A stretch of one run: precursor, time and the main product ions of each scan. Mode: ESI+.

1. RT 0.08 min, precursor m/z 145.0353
strong (>30%): 122.0192
medium (5-30%): 84.9597 97.0077 121.9663
weak (<5%): 65.8910 78.9976 86.9134 93.8768 102.9707 103.9556 104.0084 126.9554 140.8251

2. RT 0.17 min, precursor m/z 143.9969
strong (>30%): 84.9598 120.0236 122.0192
medium (5-30%): 97.0075 102.9703 120.9810 121.9660
weak (<5%): 56.9654 78.9971 83.9301 102.0129 102.9483 118.9443 119.9512 120.9654

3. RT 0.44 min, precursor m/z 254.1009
strong (>30%): 254.0999
medium (5-30%): 55.0549 70.0655 72.0813 84.0812 87.0444 101.0599 125.0710 162.0557 195.1139 208.0616 236.0904
weak (<5%): 110.0712 153.0663 182.0800

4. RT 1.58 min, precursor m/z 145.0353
strong (>30%): 122.0192
medium (5-30%): 84.9597 97.0076 121.9662
weak (<5%): 62.9294 78.9973 102.9700 103.9556 104.0086

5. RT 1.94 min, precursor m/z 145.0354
strong (>30%): 122.0193
medium (5-30%): 84.9598 97.0074 121.9663
weak (<5%): 62.9295 102.9701 103.9559 104.0088

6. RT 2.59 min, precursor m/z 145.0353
strong (>30%): 122.0192
medium (5-30%): 84.9597 97.0076 121.9661
weak (<5%): 62.9295 102.9699 103.9557 104.0086 145.0348

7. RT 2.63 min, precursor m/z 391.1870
strong (>30%): 273.1246 391.1883
medium (5-30%): 173.0723 184.8279 375.8696

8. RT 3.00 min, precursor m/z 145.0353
strong (>30%): 122.0192
medium (5-30%): 84.9598 97.0075 105.0699 121.9661
weak (<5%): 62.9295 78.9972 103.0542 103.9557 104.0087 117.0701 118.0652 130.0778 145.0353

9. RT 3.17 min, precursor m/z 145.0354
strong (>30%): 122.0192
medium (5-30%): 84.9598 97.0077 121.9661
weak (<5%): 62.9295 78.9972 103.9555 104.0087 117.0700 145.0352

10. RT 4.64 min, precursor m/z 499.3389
strong (>30%): 499.3319
weak (<5%): 56.7586 119.3838 151.5949 345.1573

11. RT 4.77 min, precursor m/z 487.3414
strong (>30%): 487.3462
medium (5-30%): 66.9481 95.0859 119.0854 135.1167 161.1322 173.1320 175.1481 187.1484 189.1640 233.1531 234.2248 257.9604 441.3366

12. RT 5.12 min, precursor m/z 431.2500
strong (>30%): 413.2340 431.2445
medium (5-30%): 83.0234 339.2667 395.2849 413.2731
weak (<5%): 85.9908

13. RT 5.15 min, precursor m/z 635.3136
strong (>30%): 349.1444
medium (5-30%): 224.0590 254.0692 331.1359 350.1499 367.1537 510.2301
weak (<5%): 65.0668 155.9634 357.8997

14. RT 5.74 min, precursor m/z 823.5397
strong (>30%): 413.2361 431.2461 449.2575
medium (5-30%): 432.2510 450.2603 467.2679
weak (<5%): 108.9726 215.1789 292.1768 395.2255 767.2936

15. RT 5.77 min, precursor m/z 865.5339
strong (>30%): 80.9480
medium (5-30%): 437.2635 473.2404
weak (<5%): 237.2117 376.2330 474.2443 551.8561 801.0503

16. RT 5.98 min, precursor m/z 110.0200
strong (>30%): 87.0041
medium (5-30%): 67.0546 77.9990 96.0093
weak (<5%): 55.0547 72.9373 86.0066 97.0096

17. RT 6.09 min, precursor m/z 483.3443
strong (>30%): 483.3434
weak (<5%): 51.3744 51.6506 58.1417 69.8340 74.0647 152.5597 162.2801 196.3962 209.4555 219.5287 441.6447

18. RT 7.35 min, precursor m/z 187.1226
strong (>30%): 187.1228
medium (5-30%): 88.0217 122.9645
weak (<5%): 158.0964 183.8939

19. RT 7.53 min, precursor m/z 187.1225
strong (>30%): 187.1227
medium (5-30%): 88.0217 122.9643
weak (<5%): 52.0758 55.0139 81.9352 102.9770 116.1069 145.9802 154.9539

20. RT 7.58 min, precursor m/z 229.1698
strong (>30%): 229.1698
medium (5-30%): 228.1752 228.2324 229.2343

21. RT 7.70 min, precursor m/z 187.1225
strong (>30%): 187.1230
medium (5-30%): 88.0215 122.9643 145.1011
weak (<5%): 68.9882

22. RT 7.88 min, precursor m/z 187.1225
strong (>30%): 187.1226
medium (5-30%): 88.0214 122.9640
weak (<5%): 61.9578 83.0856 104.9538

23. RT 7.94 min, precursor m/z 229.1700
strong (>30%): 229.1705
weak (<5%): 101.8936

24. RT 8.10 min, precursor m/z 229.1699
strong (>30%): 229.1701
medium (5-30%): 228.1750 228.2330
weak (<5%): 229.1467 229.1935

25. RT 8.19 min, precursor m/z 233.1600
strong (>30%): 65.8828 97.9289 104.0084 128.9875 148.1120 174.1275

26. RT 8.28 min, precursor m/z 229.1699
strong (>30%): 229.1700
medium (5-30%): 228.1756 228.2321
weak (<5%): 229.2342

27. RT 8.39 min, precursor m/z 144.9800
strong (>30%): 121.9662
medium (5-30%): 62.9295 103.9556
weak (<5%): 122.9702 144.9823

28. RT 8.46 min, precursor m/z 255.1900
strong (>30%): 73.9330 183.1777 218.7956

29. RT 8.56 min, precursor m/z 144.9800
strong (>30%): 121.9662
medium (5-30%): 62.9295 103.9556
weak (<5%): 122.9702 144.9823

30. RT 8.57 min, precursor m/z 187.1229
strong (>30%): 187.1228
medium (5-30%): 88.0215 122.9642
weak (<5%): 83.0858 123.9644

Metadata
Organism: Rattus
Instrument: Q Exactive
Study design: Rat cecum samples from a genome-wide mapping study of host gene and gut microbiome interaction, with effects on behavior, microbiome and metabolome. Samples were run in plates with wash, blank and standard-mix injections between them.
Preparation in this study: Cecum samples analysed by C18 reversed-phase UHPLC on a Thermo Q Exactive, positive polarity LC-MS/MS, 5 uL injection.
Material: cecum
Method: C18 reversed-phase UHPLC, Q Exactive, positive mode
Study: SEED - Rat Cecum
MassIVE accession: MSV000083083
